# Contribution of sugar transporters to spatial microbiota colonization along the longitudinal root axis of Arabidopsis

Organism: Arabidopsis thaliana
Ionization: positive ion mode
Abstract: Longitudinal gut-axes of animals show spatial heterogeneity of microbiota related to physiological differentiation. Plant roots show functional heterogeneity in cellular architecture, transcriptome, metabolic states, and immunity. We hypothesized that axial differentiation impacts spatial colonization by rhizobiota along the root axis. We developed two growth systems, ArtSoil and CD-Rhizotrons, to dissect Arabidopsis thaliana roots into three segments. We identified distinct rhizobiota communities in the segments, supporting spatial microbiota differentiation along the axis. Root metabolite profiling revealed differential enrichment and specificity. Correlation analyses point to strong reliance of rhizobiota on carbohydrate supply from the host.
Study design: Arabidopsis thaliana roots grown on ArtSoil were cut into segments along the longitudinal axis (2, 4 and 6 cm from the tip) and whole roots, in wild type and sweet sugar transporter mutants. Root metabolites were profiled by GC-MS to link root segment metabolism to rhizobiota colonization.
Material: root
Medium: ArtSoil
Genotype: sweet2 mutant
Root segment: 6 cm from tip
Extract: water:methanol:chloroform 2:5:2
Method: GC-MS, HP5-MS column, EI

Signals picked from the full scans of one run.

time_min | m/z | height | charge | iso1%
9.51 | 67.1 | 7.3e3 | - | -
9.51 | 86.1 | 4.0e3 | - | -
9.51 | 185.0 | 2.5e3 | - | -
9.51 | 153.1 | 2.3e3 | - | -
9.51 | 141.1 | 2.3e3 | - | -
9.52 | 174.0 | 2.6e3 | 1 | 20
9.55 | 241.1 | 7.6e3 | 1 | 26
9.55 | 256.0 | 2.1e3 | 1 | 24
9.60 | 101.0 | 1.6e4 | - | -
9.60 | 103.0 | 1.3e4 | 1 | 15
9.60 | 72.1 | 1.0e4 | - | -
9.60 | 174.0 | 9.0e3 | - | -
9.60 | 146.1 | 6.1e3 | - | -
9.60 | 86.0 | 4.9e3 | - | -
9.60 | 144.0 | 4.7e3 | - | -
9.60 | 118.0 | 4.2e3 | - | -
9.60 | 135.0 | 3.9e3 | - | -
9.60 | 202.0 | 3.1e3 | - | -
9.60 | 222.0 | 3.0e3 | - | -
9.60 | 87.0 | 3.0e3 | - | -
9.60 | 61.0 | 2.7e3 | - | -
9.60 | 281.0 | 2.5e3 | - | -
9.60 | 114.1 | 1.8e4 | - | -
9.60 | 131.0 | 1.6e4 | - | -
9.60 | 132.0 | 1.5e4 | - | -
9.60 | 190.1 | 1.4e4 | - | -
9.60 | 115.0 | 1.0e4 | - | -
9.60 | 217.1 | 9.3e3 | - | -
9.60 | 191.0 | 7.3e3 | 1 | 24
9.60 | 102.1 | 6.9e3 | - | -
9.60 | 163.1 | 6.9e3 | - | -
9.60 | 172.0 | 6.7e3 | - | -
9.60 | 70.0 | 4.6e3 | - | -
9.60 | 119.0 | 4.4e3 | - | -
9.60 | 158.0 | 4.1e3 | - | -
9.60 | 89.0 | 3.9e3 | - | -
9.60 | 88.0 | 3.5e3 | - | -
9.60 | 175.0 | 3.1e3 | - | -
9.60 | 85.0 | 2.8e3 | - | -
9.60 | 129.1 | 2.7e3 | - | -
